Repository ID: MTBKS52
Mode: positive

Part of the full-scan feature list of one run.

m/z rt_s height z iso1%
429.323 1023 4.3e1 - -
597.512 1023 2.3e1 - -
273.170 1023 2.3e1 - -
124.090 1023 1.5e1 - -
377.328 1023 1.0e1 - -
586.527 1023 4.8e1 - -
671.628 1023 4.1e1 - -
689.683 1023 4.1e1 - -
357.272 1023 4.0e1 - -
655.602 1023 3.8e1 - -
520.496 1023 3.8e1 - -
525.521 1023 3.7e1 - -
744.733 1023 3.4e1 - -
102.130 1023 2.9e1 - -
756.732 1023 2.1e1 - -
454.432 1023 1.7e1 - -
645.622 1024 5.7e1 - -
656.619 1024 5.1e1 - -
629.577 1024 5.0e1 - -
684.656 1024 5.0e1 - -
587.527 1024 4.9e1 - -
716.706 1024 4.7e1 - -
535.509 1024 4.6e1 - -
508.499 1024 3.9e1 - -
541.550 1024 2.5e1 - -
129.994 1024 2.0e1 - -
524.523 1024 5.9e1 - -
540.557 1024 5.4e1 - -
657.609 1024 4.6e1 - -
561.523 1024 4.4e1 - -
523.505 1024 3.8e1 - -
508.490 1024 3.8e1 - -
583.616 1024 3.5e1 - -
393.305 1024 3.4e1 - -
406.343 1024 3.3e1 - -
463.416 1024 1.9e1 - -
745.758 1024 1.4e1 - -
551.534 1025 6.3e1 - -
690.696 1025 6.1e1 - -
642.593 1025 5.7e1 - -
572.519 1025 5.0e1 - -
669.617 1025 3.5e1 - -
583.599 1025 3.0e1 - -
492.453 1025 3.0e1 - -
511.510 1025 2.8e1 - -
265.969 1025 2.7e1 - -
748.773 1025 2.3e1 - -
478.443 1025 2.2e1 - -
933.525 1025 2.1e1 1 93
780.714 1025 1.9e1 - -
549.515 1025 5.0e1 - -
685.642 1025 3.7e1 - -
509.489 1025 3.2e1 - -
494.482 1025 2.9e1 - -
741.686 1025 2.9e1 - -
528.426 1025 2.8e1 - -
182.194 1026 6.3e1 - -
577.559 1026 6.2e1 - -
682.658 1026 6.0e1 - -
546.509 1026 4.6e1 - -
704.711 1026 4.5e1 - -
698.669 1026 4.3e1 - -
441.314 1026 4.3e1 - -
599.533 1026 3.8e1 - -
758.731 1026 3.3e1 - -
527.555 1026 2.2e1 - -
534.508 1026 5.0e1 - -
526.537 1026 4.9e1 - -
556.580 1026 4.1e1 - -
498.511 1026 3.4e1 - -
519.477 1026 3.3e1 - -
786.693 1026 2.1e1 - -
654.636 1027 5.8e1 - -
734.733 1027 5.1e1 - -
413.274 1027 5.1e1 - -
391.297 1027 4.8e1 - -
532.482 1027 4.8e1 - -
724.689 1027 4.4e1 - -
313.241 1027 3.2e1 - -
450.362 1027 1.5e1 - -
684.645 1027 4.6e1 - -
146.984 1027 4.4e1 - -
555.573 1027 3.1e1 - -
495.479 1027 2.6e1 - -
484.501 1027 2.2e1 - -
503.430 1027 1.9e1 - -
686.653 1028 6.3e1 - -
659.634 1028 6.1e1 - -
698.652 1028 4.6e1 - -
960.621 1028 3.7e1 - -
570.603 1028 3.6e1 - -
557.603 1028 1.4e1 - -
565.553 1028 6.1e1 - -
597.629 1028 3.7e1 - -
542.563 1028 3.4e1 - -
103.960 1028 3.0e1 - -
371.292 1028 2.7e1 - -
505.455 1028 2.6e1 - -
717.713 1028 2.5e1 - -
475.395 1028 1.3e1 - -
406.336 1029 3.1e1 - -
544.503 1029 3.1e1 - -
705.554 1029 2.7e1 - -
355.285 1029 2.3e1 - -
600.552 1029 5.5e1 - -
399.320 1029 5.1e1 - -
457.359 1029 1.3e1 - -
672.635 1030 5.6e1 - -
553.549 1030 5.1e1 - -
844.649 1030 3.7e1 - -
754.716 1030 2.9e1 - -
468.399 1030 2.3e1 - -
394.348 1030 2.0e1 - -
481.457 1030 1.8e1 - -
680.696 1030 5.1e1 - -
419.326 1030 4.4e1 - -
480.461 1030 2.5e1 - -
1348.918 1030 2.1e1 - -
170.100 1030 1.1e1 - -
522.506 1031 6.0e1 - -
586.540 1031 5.9e1 - -
401.299 1031 4.6e1 - -
767.556 1031 3.2e1 - -
273.171 1031 2.5e1 - -
470.464 1031 2.2e1 - -
499.515 1031 1.6e1 - -
443.343 1031 5.1e1 - -
573.514 1031 4.7e1 - -
520.487 1031 4.6e1 - -
583.610 1031 4.3e1 - -
844.663 1031 4.2e1 1 63
715.692 1031 3.2e1 - -
393.311 1031 2.3e1 - -
488.389 1031 1.9e1 - -
666.687 1032 6.1e1 - -
697.650 1032 3.6e1 - -
625.534 1032 2.3e1 - -
136.024 1032 1.2e1 - -
487.376 1033 4.9e1 - -
731.705 1033 2.5e1 - -
774.554 1033 2.4e1 - -
670.633 1033 6.1e1 - -
696.678 1033 5.5e1 - -
539.540 1033 5.0e1 - -
570.608 1033 3.4e1 - -
339.351 1033 3.4e1 - -
706.524 1033 3.1e1 - -
653.702 1033 2.4e1 - -
485.404 1033 1.9e1 - -
147.936 1033 1.6e1 - -
486.504 1033 1.4e1 - -
540.556 1034 5.4e1 - -
385.300 1034 4.1e1 - -
445.326 1034 3.8e1 - -
551.534 1034 6.3e1 - -
641.586 1034 4.5e1 - -
722.700 1034 4.3e1 - -
754.730 1034 2.9e1 - -
391.290 1034 2.6e1 - -
366.333 1034 1.2e1 - -
659.625 1035 5.7e1 - -
560.524 1035 5.0e1 - -
698.648 1035 4.3e1 - -
655.602 1035 4.2e1 - -
468.444 1035 2.9e1 - -
490.429 1035 2.8e1 - -
575.419 1035 2.3e1 - -
685.207 1035 1.9e1 - -
688.686 1035 6.0e1 - -
628.592 1035 5.7e1 - -
720.725 1035 4.6e1 - -
570.477 1035 4.3e1 - -
551.547 1036 5.1e1 - -
687.656 1036 4.9e1 - -
547.503 1036 4.7e1 - -
653.677 1036 4.5e1 - -
313.244 1036 4.4e1 - -
541.570 1036 2.8e1 - -
506.475 1036 2.8e1 - -
542.463 1036 2.5e1 - -
642.599 1036 5.5e1 - -
673.654 1036 4.9e1 - -
534.509 1036 4.5e1 - -
555.579 1036 3.9e1 - -
441.319 1036 3.9e1 - -
640.605 1036 3.7e1 - -
217.107 1036 2.9e1 - -
391.297 1036 2.9e1 - -
516.439 1036 1.8e1 - -
524.527 1037 5.9e1 - -
553.564 1037 5.8e1 - -
587.533 1037 5.5e1 - -
663.669 1037 5.1e1 - -
710.689 1037 5.0e1 - -
532.490 1037 3.7e1 - -
102.092 1037 2.9e1 - -
380.340 1037 2.3e1 - -
615.561 1037 5.6e1 - -
533.487 1037 3.6e1 - -
507.466 1037 3.5e1 - -
